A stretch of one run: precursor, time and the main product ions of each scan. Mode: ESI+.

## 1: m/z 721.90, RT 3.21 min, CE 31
520.91;0.70,
561.59;0.36,
570.47;1.00,
605.81;0.64,
617.07;0.48,
641.96;0.39,
660.49;0.57,
679.29;0.92,
680.01;0.33,
711.83;0.38

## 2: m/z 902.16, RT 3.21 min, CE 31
717.50;0.08,
763.40;0.09,
798.77;0.09,
822.57;0.10,
843.43;0.15,
852.28;1.00,
853.35;0.31,
877.34;0.09,
878.34;0.10,
888.65;0.08

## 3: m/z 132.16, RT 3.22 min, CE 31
86.06;1.00

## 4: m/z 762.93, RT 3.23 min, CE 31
599.40;0.02,
658.02;0.02,
669.98;0.04,
681.61;0.04,
686.31;0.05,
691.01;0.40,
714.66;0.05,
718.00;0.04,
723.96;1.00,
725.69;0.03

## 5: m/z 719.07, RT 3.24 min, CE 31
520.75;0.25,
556.56;0.22,
570.49;0.67,
605.88;0.20,
606.57;0.24,
655.59;0.27,
663.43;0.21,
674.88;1.00,
706.76;0.30,
707.68;0.26

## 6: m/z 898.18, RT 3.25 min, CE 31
563.71;0.15,
749.75;0.12,
817.59;0.22,
836.31;0.18,
845.05;1.00,
845.73;0.93,
864.03;0.13,
877.23;0.12,
878.67;0.14,
885.20;0.12

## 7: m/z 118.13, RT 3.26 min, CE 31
72.10;1.00

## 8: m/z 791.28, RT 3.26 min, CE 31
559.31;1.00,
596.29;0.43,
670.04;0.37,
706.34;0.34,
707.31;0.36,
708.15;0.77,
724.34;0.38,
745.55;0.35,
751.12;0.40,
777.61;0.55

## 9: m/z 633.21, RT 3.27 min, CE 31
531.38;0.29,
559.34;1.00,
587.97;0.32,
592.42;0.27,
596.05;0.24,
596.66;0.20,
602.03;0.84,
605.93;0.73,
607.10;0.30,
610.30;0.42

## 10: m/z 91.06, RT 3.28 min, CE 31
59.06;0.36,
59.92;0.04,
60.87;0.10,
61.74;0.19,
63.21;0.18,
72.07;1.00,
73.06;0.37,
91.17;0.13

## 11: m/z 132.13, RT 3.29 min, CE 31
86.11;1.00

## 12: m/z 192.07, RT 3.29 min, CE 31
123.02;0.53,
132.23;0.04,
133.16;0.08,
137.15;0.53,
147.08;0.10,
150.06;1.00,
151.04;0.15,
163.12;0.09,
165.04;0.09,
192.05;0.49

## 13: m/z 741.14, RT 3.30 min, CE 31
515.35;0.25,
619.11;0.23,
632.72;0.30,
633.59;0.19,
660.59;0.18,
668.36;0.42,
669.07;0.51,
673.58;0.82,
677.33;0.46,
682.56;1.00

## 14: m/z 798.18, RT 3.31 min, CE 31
568.62;1.00,
605.45;0.60,
607.13;0.44,
608.27;0.41,
679.36;0.53,
706.31;0.44,
717.34;0.62,
724.29;0.42,
735.88;0.41,
760.61;0.75

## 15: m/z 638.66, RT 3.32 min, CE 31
538.49;0.27,
568.86;1.00,
595.09;0.34,
605.26;0.29,
605.97;0.50,
611.33;0.77,
612.84;0.60,
617.05;0.56,
625.37;0.32,
627.89;0.29

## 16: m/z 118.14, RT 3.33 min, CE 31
72.09;1.00

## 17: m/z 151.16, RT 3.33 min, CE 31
107.20;0.02,
123.08;1.00,
124.12;0.28

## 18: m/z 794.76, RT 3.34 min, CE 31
563.69;0.96,
564.31;0.85,
706.31;0.99,
707.28;0.71,
712.73;1.00,
724.31;0.58,
732.56;0.98,
755.72;0.91,
777.20;0.55,
782.18;0.58

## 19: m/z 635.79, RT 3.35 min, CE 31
534.96;0.27,
564.01;1.00,
591.52;0.32,
595.94;0.23,
600.83;0.40,
606.47;0.59,
607.25;0.51,
609.39;0.75,
613.64;0.53,
625.14;0.27

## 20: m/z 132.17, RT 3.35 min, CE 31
86.12;1.00

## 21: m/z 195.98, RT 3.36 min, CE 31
163.44;0.09,
164.08;1.00,
177.08;0.04,
178.04;0.05

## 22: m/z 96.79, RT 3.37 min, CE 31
55.12;0.56,
67.06;0.07,
68.10;0.09,
69.18;0.74,
79.15;1.00

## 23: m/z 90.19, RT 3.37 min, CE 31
58.20;0.03,
58.99;0.03,
61.30;0.17,
62.01;0.42,
72.04;1.00,
73.00;0.05,
90.13;0.04

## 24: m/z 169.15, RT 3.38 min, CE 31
123.16;0.03,
124.11;0.04,
136.94;0.05,
141.12;0.06,
150.09;0.73,
151.12;1.00

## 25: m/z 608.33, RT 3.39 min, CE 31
397.29;0.02,
547.19;0.02,
591.17;1.00

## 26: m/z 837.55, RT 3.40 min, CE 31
478.21;0.16,
559.10;0.18,
577.31;0.16,
586.60;1.00,
641.77;0.19,
650.65;0.23,
752.45;0.19,
770.82;0.85,
809.61;0.38,
825.77;0.15

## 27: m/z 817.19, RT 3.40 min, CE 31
319.16;0.57,
387.19;0.49,
447.14;0.26,
583.30;0.63,
584.42;0.18,
594.06;0.20,
658.06;0.24,
758.59;1.00,
759.62;0.29,
799.69;0.46

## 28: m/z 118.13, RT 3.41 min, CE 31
72.07;1.00

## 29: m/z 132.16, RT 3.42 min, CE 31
86.21;1.00

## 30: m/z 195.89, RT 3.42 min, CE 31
163.94;1.00,
177.12;0.05,
178.07;0.09

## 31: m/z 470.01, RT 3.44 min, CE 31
396.16;1.00,
397.28;0.39,
423.23;0.53,
424.11;0.28,
437.20;0.25,
450.16;0.33,
451.11;0.48,
452.08;0.57,
453.25;0.33,
454.67;0.27

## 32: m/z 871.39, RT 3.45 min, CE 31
518.13;1.00,
595.51;0.28,
645.10;0.24,
685.32;0.32,
701.74;0.24,
708.89;0.24,
783.42;0.27,
824.59;0.96,
846.38;0.39,
850.22;0.25

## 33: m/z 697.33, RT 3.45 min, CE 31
518.07;0.11,
594.52;0.08,
595.59;0.11,
636.24;0.06,
644.74;0.07,
645.36;0.09,
660.02;1.00,
665.43;0.22,
666.09;0.10,
670.33;0.06

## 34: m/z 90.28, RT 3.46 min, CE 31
58.36;0.05,
59.11;0.02,
60.54;0.09,
61.34;0.09,
62.06;0.72,
72.05;1.00,
73.22;0.04

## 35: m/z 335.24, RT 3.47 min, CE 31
306.25;0.04,
318.14;0.59,
326.60;1.00

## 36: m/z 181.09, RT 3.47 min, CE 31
133.10;0.53,
134.11;1.00,
135.14;0.32,
136.19;0.04,
149.04;0.05,
160.96;0.02,
161.98;0.03,
163.04;0.05

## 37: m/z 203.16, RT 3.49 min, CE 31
156.02;0.15,
156.95;0.03,
159.09;1.00,
160.15;0.21,
167.04;0.03,
184.21;0.07,
185.07;0.06

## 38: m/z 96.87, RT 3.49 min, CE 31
69.15;0.55,
70.22;0.22,
79.11;1.00,
97.15;0.39

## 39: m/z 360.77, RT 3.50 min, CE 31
312.17;0.35,
313.21;0.65,
314.19;0.36,
315.23;0.12,
317.18;1.00,
318.21;0.11,
328.22;0.11,
340.71;0.21,
342.21;0.54,
343.04;0.23

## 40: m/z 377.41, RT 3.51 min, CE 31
135.18;0.47,
243.09;0.41,
268.17;0.39,
330.21;0.34,
331.30;0.32,
332.20;0.42,
333.35;1.00,
358.16;0.80,
359.29;0.70,
360.23;0.95

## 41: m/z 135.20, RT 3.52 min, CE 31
89.09;1.00,
107.22;0.06,
135.14;0.13

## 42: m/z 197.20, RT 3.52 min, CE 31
124.02;1.00,
135.19;0.10,
154.08;0.06,
163.12;0.19,
164.15;0.30,
165.10;0.09,
169.19;0.06,
178.07;0.72,
179.10;0.41,
180.16;0.20

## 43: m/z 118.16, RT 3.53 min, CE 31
72.10;1.00

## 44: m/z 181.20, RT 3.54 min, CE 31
132.33;0.04,
133.15;0.57,
134.14;1.00,
135.11;0.27,
136.17;0.02,
148.99;0.08,
160.98;0.02,
162.03;0.03,
163.09;0.03

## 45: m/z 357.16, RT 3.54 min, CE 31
340.14;1.00,
340.80;0.02,
348.64;0.70

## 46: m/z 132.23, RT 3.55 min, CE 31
86.11;1.00

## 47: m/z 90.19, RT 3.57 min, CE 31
57.13;0.03,
58.23;0.03,
59.07;0.02,
60.19;0.03,
61.38;0.33,
62.07;0.44,
72.16;1.00,
73.09;0.09

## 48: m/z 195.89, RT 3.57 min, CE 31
133.14;0.02,
163.34;0.15,
164.00;1.00,
177.11;0.07,
178.07;0.10,
179.10;0.02

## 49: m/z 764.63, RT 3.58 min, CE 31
452.45;0.23,
608.36;1.00,
609.40;0.30,
644.98;0.29,
678.10;0.24,
684.85;0.34,
701.62;0.19,
708.73;0.80,
718.06;0.55,
750.23;0.28

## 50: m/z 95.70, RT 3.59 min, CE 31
63.28;0.41,
67.26;1.00,
68.06;0.15,
76.78;0.19,
81.16;0.09,
91.19;0.20

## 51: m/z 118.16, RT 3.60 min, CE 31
72.10;1.00

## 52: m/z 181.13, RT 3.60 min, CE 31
132.22;0.03,
133.14;0.60,
134.13;1.00,
135.13;0.21,
148.96;0.32,
160.98;0.02,
162.01;0.03,
163.08;0.05

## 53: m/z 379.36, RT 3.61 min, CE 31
362.18;0.73,
370.64;1.00,
371.28;0.02

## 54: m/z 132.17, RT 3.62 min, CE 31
86.16;1.00

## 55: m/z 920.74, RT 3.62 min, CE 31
500.33;0.12,
785.11;0.04,
785.75;0.26,
823.02;0.19,
823.66;0.40,
853.11;1.00,
854.43;0.06,
881.66;0.05,
891.08;0.29,
904.55;0.04

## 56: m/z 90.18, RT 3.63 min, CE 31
56.99;0.07,
58.17;0.05,
58.92;0.03,
61.38;0.39,
62.01;0.54,
72.12;1.00,
73.02;0.08

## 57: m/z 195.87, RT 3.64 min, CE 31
163.93;1.00,
177.07;0.05,
178.07;0.06

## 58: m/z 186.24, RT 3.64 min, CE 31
110.06;0.92,
139.13;0.22,
151.18;0.13,
154.02;0.14,
157.09;0.29,
158.12;0.12,
167.05;0.89,
168.28;0.57,
169.06;1.00,
170.08;0.16

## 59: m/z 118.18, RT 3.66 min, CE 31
72.09;1.00

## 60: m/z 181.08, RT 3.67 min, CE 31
133.08;0.63,
134.14;1.00,
135.11;0.18,
148.97;0.25,
161.05;0.02,
162.01;0.03,
163.10;0.05

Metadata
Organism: Rattus norvegicus
Instrument: Thermo Q Exactive Orbitrap
Sample: material: brain tissue; method: positive mode, reversed phase C18-PFP; chromatography: Reversed phase; ACE Excel 2 C18-PFP (100 x 2.1mm, 2um)
Project: Cocaine administration and withdrawal
